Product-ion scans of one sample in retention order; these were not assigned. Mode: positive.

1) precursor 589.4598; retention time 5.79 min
above 70% of base peak	589.4640
10-30%	59.0615

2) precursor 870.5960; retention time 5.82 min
above 70% of base peak	870.6028
10-30%	184.0721
below 10%	287.2386; 288.2415; 341.3051; 342.3045; 449.2956; 503.2999; 583.3452; 584.3222; 687.5013; 779.5485; 783.5628; 802.5273; 810.4907; 811.4582; 811.5322; 841.0231

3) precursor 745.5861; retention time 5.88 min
above 70% of base peak	184.0728; 542.4859
30-70%	666.4812
10-30%	725.5596
below 10%	185.0744; 686.4698

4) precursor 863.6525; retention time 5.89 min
above 70% of base peak	521.5120; 845.6179
30-70%	603.5347
10-30%	264.2679; 265.2708; 503.5033; 520.5087; 539.5242
below 10%	184.0721; 252.2661; 282.2811; 283.2814; 491.5020; 502.4981; 505.5161; 538.5181; 683.5676; 701.5864; 803.5578; 833.5269

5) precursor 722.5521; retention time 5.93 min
above 70% of base peak	722.5482
below 10%	86.0985; 184.0730; 264.2687; 280.2632; 346.0119; 462.7960; 463.2975; 502.4967; 503.5005; 520.5070; 521.5119; 631.0146; 631.5204; 638.4306; 652.4410; 656.4369; 682.4482; 683.4567; 693.0121; 693.5145; 720.2086; 720.7282

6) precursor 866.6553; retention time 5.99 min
above 70% of base peak	866.6466
10-30%	808.5753
below 10%	86.0977; 87.1023; 184.0733; 185.0760; 198.0885; 464.3124; 502.3363; 585.4892; 599.5092; 726.5565; 746.4834; 747.4742; 781.5587; 782.5660; 783.5721; 794.5610; 795.5718; 796.5827; 804.5598; 805.5570; 806.5004; 806.5562; 807.5770; 828.5514; 848.6484; 863.7784

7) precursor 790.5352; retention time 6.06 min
above 70% of base peak	790.5411
10-30%	607.4678; 731.4597
below 10%	146.9808; 184.0718; 185.0774; 369.3505; 404.3871; 585.4885; 604.5330; 649.5101; 649.5416; 692.4955; 731.5037; 751.5707; 752.5659; 753.5767; 772.5236; 778.5354; 788.0469

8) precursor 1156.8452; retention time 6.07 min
above 70% of base peak	1156.8311
10-30%	725.5590; 751.5704; 752.5749; 804.5523; 805.5557
below 10%	568.5087; 595.4691; 621.4833; 666.4813; 692.4958; 703.5698; 726.5621; 727.5657; 728.5216; 729.5262; 745.4866; 751.6117; 753.5728; 753.5908; 766.5336; 778.5341; 779.5381; 780.5397; 782.5706; 806.5613; 828.5473; 1153.0323

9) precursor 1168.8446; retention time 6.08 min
above 70% of base peak	1168.8368
30-70%	751.5742; 804.5525
10-30%	752.5752
below 10%	568.5046; 621.4837; 692.4988; 693.5059; 725.5532; 726.5586; 728.5212; 743.4653; 744.4606; 745.4791; 746.4857; 753.5703; 767.5314; 769.4863; 778.5353; 779.5422; 802.5339; 803.5590; 805.5544; 806.5511; 828.5432; 829.5552; 830.5612; 1165.0707

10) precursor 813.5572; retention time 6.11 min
above 70% of base peak	813.5603
10-30%	184.0731; 628.5391; 795.6113
below 10%	132.1352; 185.0751; 341.3052; 342.3080; 374.2683; 478.3286; 502.3262; 503.3366; 504.3511; 524.3145; 623.5231; 624.5051; 627.5362; 630.5184; 669.4467; 673.4272; 685.4345; 728.5220; 753.5156; 754.4888; 755.5380

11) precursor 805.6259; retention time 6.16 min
above 70% of base peak	184.0735
30-70%	805.6204
10-30%	622.4892; 746.4821
below 10%	124.9998; 146.9814; 600.5069; 621.4866; 745.4802; 782.5692; 803.9750

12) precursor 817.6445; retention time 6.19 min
above 70% of base peak	817.6432
10-30%	184.0732; 806.5708
below 10%	86.0969; 125.0002; 185.0763; 198.0880; 478.3301; 496.3442; 550.3322; 645.4871; 646.4944; 746.5706; 758.4863; 769.4813; 770.4913; 805.5563; 807.5748; 808.5709

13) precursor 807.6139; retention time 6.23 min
above 70% of base peak	184.0727
30-70%	185.0752
10-30%	804.9720
below 10%	86.0976; 124.9997; 496.3386; 497.3423; 624.5046

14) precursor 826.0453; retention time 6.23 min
above 70% of base peak	184.0729; 826.0431
10-30%	185.0766; 478.3276; 550.3299; 807.5766
below 10%	86.0976; 125.0003; 478.3505; 479.3353; 526.3286; 551.3436; 624.4927; 624.5082; 627.5342; 641.5480; 661.9297; 697.9297; 808.5803; 823.8981

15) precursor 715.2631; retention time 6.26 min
above 70% of base peak	184.0718
30-70%	574.4888
10-30%	185.0758; 574.5135
below 10%	474.3002; 600.5055

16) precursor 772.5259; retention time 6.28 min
above 70% of base peak	184.0730; 198.0889
30-70%	385.2734
10-30%	185.0759; 388.2601; 623.4993; 631.5067
below 10%	139.0149; 186.0777; 770.1061

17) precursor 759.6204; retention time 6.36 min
above 70% of base peak	184.0731
30-70%	185.0752
10-30%	757.1315
below 10%	86.0979; 125.0003; 184.7905; 184.9570; 496.3399; 497.3434; 503.3326; 576.5069

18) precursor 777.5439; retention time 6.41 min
above 70% of base peak	777.5428
10-30%	478.3284; 502.3281
below 10%	184.0730; 362.1751; 419.2595; 443.2584; 478.2612; 479.3306; 490.2962; 503.3343; 521.3080; 575.5027; 579.5353; 605.1979; 605.5521; 637.4265; 637.9197; 649.4240; 649.9247; 664.2727; 718.4875; 737.4507

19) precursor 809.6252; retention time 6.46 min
above 70% of base peak	184.0733
30-70%	185.0762
below 10%	86.0976; 124.9998; 806.9835

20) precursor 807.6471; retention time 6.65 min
above 70% of base peak	184.0732
30-70%	624.5054; 748.4979
below 10%	146.9812; 185.0758; 602.5235; 623.5016; 747.4943; 804.9651

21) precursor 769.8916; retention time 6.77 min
above 70% of base peak	184.0733
10-30%	185.0762
below 10%	124.9994; 628.5400; 760.5855; 767.1240

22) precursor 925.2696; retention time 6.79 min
above 70% of base peak	925.2736
10-30%	355.0712; 356.0692; 371.0990; 429.0908; 430.1012; 890.2345
below 10%	184.0718; 281.0475; 282.0499; 285.0121; 290.0592; 297.0846; 341.0168; 359.0252; 372.0992; 429.1137; 445.1192; 446.1184; 650.5248; 810.6241

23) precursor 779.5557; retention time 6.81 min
above 70% of base peak	779.5617
10-30%	504.3455; 720.5293
below 10%	86.0976; 184.0728; 185.0745; 419.2579; 445.2723; 478.2617; 478.3300; 479.3291; 491.3059; 504.2776; 505.3463; 523.3187; 577.5206; 578.5262; 596.5411; 638.4434; 638.5273; 638.5510; 651.4385; 651.4609; 651.9434; 666.2761; 739.4553; 777.0554; 777.5171

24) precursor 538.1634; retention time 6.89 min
above 70% of base peak	538.1670
30-70%	281.0521; 283.0484; 505.1057
10-30%	264.2696; 282.0523; 301.0612; 417.0355; 520.5097; 521.1409
below 10%	147.0653; 149.0452; 221.0861; 225.0607; 236.2363; 252.2681; 267.0080; 299.0613; 300.0646; 326.9634; 328.9654; 341.0195; 342.0107; 343.0145; 346.9742; 361.0242; 415.0406; 416.0396

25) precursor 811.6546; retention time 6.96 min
above 70% of base peak	184.0737
30-70%	185.0763
10-30%	808.9940
below 10%	86.0980; 125.0004; 524.3738; 525.3771

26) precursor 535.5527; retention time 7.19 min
above 70% of base peak	264.2691; 265.2726
10-30%	282.2792; 283.2829; 517.5176
below 10%	252.2683; 253.2716; 270.2794; 271.2839; 505.5173; 533.8090

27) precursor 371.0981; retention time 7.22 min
above 70% of base peak	355.0715
30-70%	184.0730; 266.9985; 371.1029
10-30%	73.0498; 129.0583; 250.9683; 264.2690; 285.0107
below 10%	60.0827; 83.0507; 101.0593; 111.0478; 124.9965; 125.1330; 147.0647; 236.2364; 259.1918; 265.0101; 265.2730; 268.9769; 268.9891; 281.0499; 299.0666

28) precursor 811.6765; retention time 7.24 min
above 70% of base peak	184.0737
10-30%	185.0766
below 10%	808.9907

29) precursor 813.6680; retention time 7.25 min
above 70% of base peak	184.0734
30-70%	185.0761
below 10%	86.0974; 125.0001; 525.3761; 811.0015

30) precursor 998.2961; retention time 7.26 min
above 70% of base peak	998.2911
10-30%	184.0746; 355.0705; 371.1013; 429.0911; 445.1227; 503.1080; 963.2486
below 10%	124.9998; 185.0774; 221.0840; 223.0626; 266.9996; 281.0505; 297.0827; 299.0612; 341.0208; 415.0382; 519.1371; 525.3896; 577.1458; 725.1622; 813.6035; 813.6299; 813.6598; 834.6003; 947.2455; 981.5876

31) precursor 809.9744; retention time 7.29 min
above 70% of base peak	184.0732
below 10%	124.9992; 185.0762; 626.5211; 626.5773; 627.5280; 750.5146; 750.5696; 751.5194; 751.5679; 784.5823; 785.5872; 807.9940

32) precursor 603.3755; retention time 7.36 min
above 70% of base peak	585.5801
10-30%	236.2393

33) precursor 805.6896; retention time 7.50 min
above 70% of base peak	805.6794
30-70%	184.0727
below 10%	86.0952; 361.2686; 388.2934; 506.3654; 622.4891; 622.6124; 664.5798; 746.4871; 746.5878; 746.6111; 776.1006; 788.6159; 789.6399; 800.6823; 803.0558

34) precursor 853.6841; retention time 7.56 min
above 70% of base peak	853.6777
10-30%	670.6108; 794.6047
below 10%	184.0735; 654.5501; 736.5632; 793.5273; 794.5189; 795.6349; 823.6325; 836.6146; 850.9365

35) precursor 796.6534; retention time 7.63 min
above 70% of base peak	737.5675
30-70%	184.0731; 613.5740
below 10%	495.2688; 612.5726; 655.5668; 736.5620; 778.6561; 794.0701

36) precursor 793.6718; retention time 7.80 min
above 70% of base peak	793.6782
30-70%	184.0732
10-30%	610.6165; 734.6055
below 10%	124.9990; 185.0765; 186.0747; 264.2720; 580.6089; 586.5979; 604.5996; 628.6227; 652.6025; 750.5745; 769.6539; 787.6677; 787.6952; 791.0718; 791.1392; 791.1829

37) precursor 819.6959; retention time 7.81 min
above 70% of base peak	819.6932
10-30%	184.0725; 760.6198
below 10%	504.8489; 517.8549; 586.5917; 587.5980; 604.6033; 605.6016; 612.6069; 626.5852; 630.6177; 631.6240; 636.6295; 728.6235; 750.5807; 760.5658; 766.5425; 790.1160; 790.6198; 809.6474; 817.0029; 817.0336; 817.5240

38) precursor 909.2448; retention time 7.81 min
above 70% of base peak	652.6017; 776.5936; 909.2410
30-70%	835.6663
10-30%	355.0721; 356.0742; 371.1029; 372.1055; 429.0868; 838.6696
below 10%	86.0963; 146.9808; 223.0604; 250.9725; 281.0507; 297.0822; 299.0633; 341.0184; 342.0219; 359.0244; 360.0353; 416.0478; 430.0901; 445.1253; 446.1245; 504.1070; 612.6083; 838.6974

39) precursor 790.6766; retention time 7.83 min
above 70% of base peak	790.6784
10-30%	184.0731; 185.0760
below 10%	124.9994; 186.0774; 187.0802; 772.6661

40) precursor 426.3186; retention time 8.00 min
above 70% of base peak	426.3191
10-30%	162.9463; 417.3142
below 10%	55.0572; 67.0558; 81.0712; 86.0989; 91.0550; 93.0714; 118.9194; 136.9303; 180.9576; 184.0763; 222.0240; 240.0330; 258.0434; 262.2535; 264.2705; 286.6878; 295.2046; 376.3923; 417.8178; 423.4164

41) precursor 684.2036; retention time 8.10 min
above 70% of base peak	684.2031
30-70%	429.0881
10-30%	341.0162; 355.0697
below 10%	73.0467; 147.0657; 207.0307; 221.0840; 225.0414; 239.0918; 266.9997; 281.0500; 285.0076; 295.1031; 299.0604; 324.9886; 359.0290; 400.9839; 418.9978; 430.0766; 445.1176; 475.0059; 489.0519; 666.6390; 682.0289

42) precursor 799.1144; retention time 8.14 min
above 70% of base peak	781.6757
30-70%	184.0728; 619.6223
10-30%	264.2692; 265.2715; 601.6115; 618.6229; 637.6321; 780.6740
below 10%	124.9992; 185.0751; 247.2436; 250.2505; 252.2686; 253.2721; 282.2778; 283.2823; 354.3763; 478.3251; 589.6083; 600.5974; 603.6255; 740.4708; 780.7114; 797.1017

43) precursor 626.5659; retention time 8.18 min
above 70% of base peak	591.5356
30-70%	626.5728
10-30%	327.2905; 339.2905
below 10%	121.1039; 221.0815; 257.1146; 258.1201; 264.2725; 297.1013; 313.2733; 353.3064; 353.3260; 367.3208; 369.1158; 591.5790; 608.5953; 609.5503

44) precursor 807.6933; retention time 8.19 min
above 70% of base peak	807.6907
10-30%	748.6186
below 10%	184.0727; 264.2679; 594.6151; 600.6065; 618.6052; 624.5035; 624.5697; 624.6263; 748.4941; 748.5648; 772.6553

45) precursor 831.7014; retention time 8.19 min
above 70% of base peak	831.6947
10-30%	184.0726; 669.6594
below 10%	59.0615; 124.9996; 185.0744; 551.3634; 633.6489; 648.5017; 650.6495; 651.6498; 668.6527; 772.4915; 772.5511; 772.5737; 773.5193; 775.5323; 796.6437; 813.6862; 820.6641; 823.6609; 823.6899; 824.6778; 825.6596; 828.9598; 829.0161

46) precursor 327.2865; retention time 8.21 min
above 70% of base peak	327.2891
10-30%	98.9850; 174.9919
below 10%	57.0739; 77.0403; 81.0710; 85.1048; 89.1155; 95.0886; 150.0463; 151.0546; 152.0607; 153.0679; 168.0578; 175.0157; 187.0290; 215.0235; 227.0915; 228.0931; 229.1036; 233.0349; 251.0003; 251.0491; 271.2603; 295.2260; 309.0647; 309.2433

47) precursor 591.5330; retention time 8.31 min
above 70% of base peak	591.5315
10-30%	236.2355
below 10%	71.0859; 81.0686; 135.1176; 224.2342; 237.2397; 251.2596; 254.2486; 255.2484; 265.2542; 313.2730; 354.3714; 355.3744; 573.5793

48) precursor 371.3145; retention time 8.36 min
above 70% of base peak	355.0704
30-70%	267.0004
10-30%	73.0483; 129.0542; 250.9681; 268.9771; 281.0521; 285.0086; 356.0740
below 10%	57.0714; 59.0715; 71.0862; 83.0487; 101.0643; 111.0456; 147.0649; 147.1203; 149.1265; 222.9333; 241.1803; 248.9888; 259.1879; 259.2143; 265.0186; 267.9973; 268.2618; 285.0328; 355.1095

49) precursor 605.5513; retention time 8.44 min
above 70% of base peak	605.5560
30-70%	264.2683; 265.2719
10-30%	587.5948
below 10%	57.0722; 83.0860; 95.0863; 109.1025; 121.1014; 123.1174; 135.1167; 247.2425; 250.2526; 252.2681; 253.2715; 267.2686; 282.2794; 283.2821; 340.3567; 341.3062; 341.3597; 575.5980; 603.6044; 603.6625; 603.6942

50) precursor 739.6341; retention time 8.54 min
above 70% of base peak	739.6333
10-30%	59.0623
below 10%	282.2746; 369.3501; 370.3545; 427.8304; 556.5128; 680.4984; 701.5498

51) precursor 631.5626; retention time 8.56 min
above 70% of base peak	262.2533; 263.2568
30-70%	613.6121
10-30%	250.2539; 264.2686; 265.2717; 280.2639; 281.2667; 631.5649
below 10%	251.2570; 282.2807; 283.2802; 368.3911; 369.3944; 601.6127

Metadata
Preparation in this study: Serum lipid extraction.
Run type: pooled QC
Method: LC-QTOF positive mode
Title: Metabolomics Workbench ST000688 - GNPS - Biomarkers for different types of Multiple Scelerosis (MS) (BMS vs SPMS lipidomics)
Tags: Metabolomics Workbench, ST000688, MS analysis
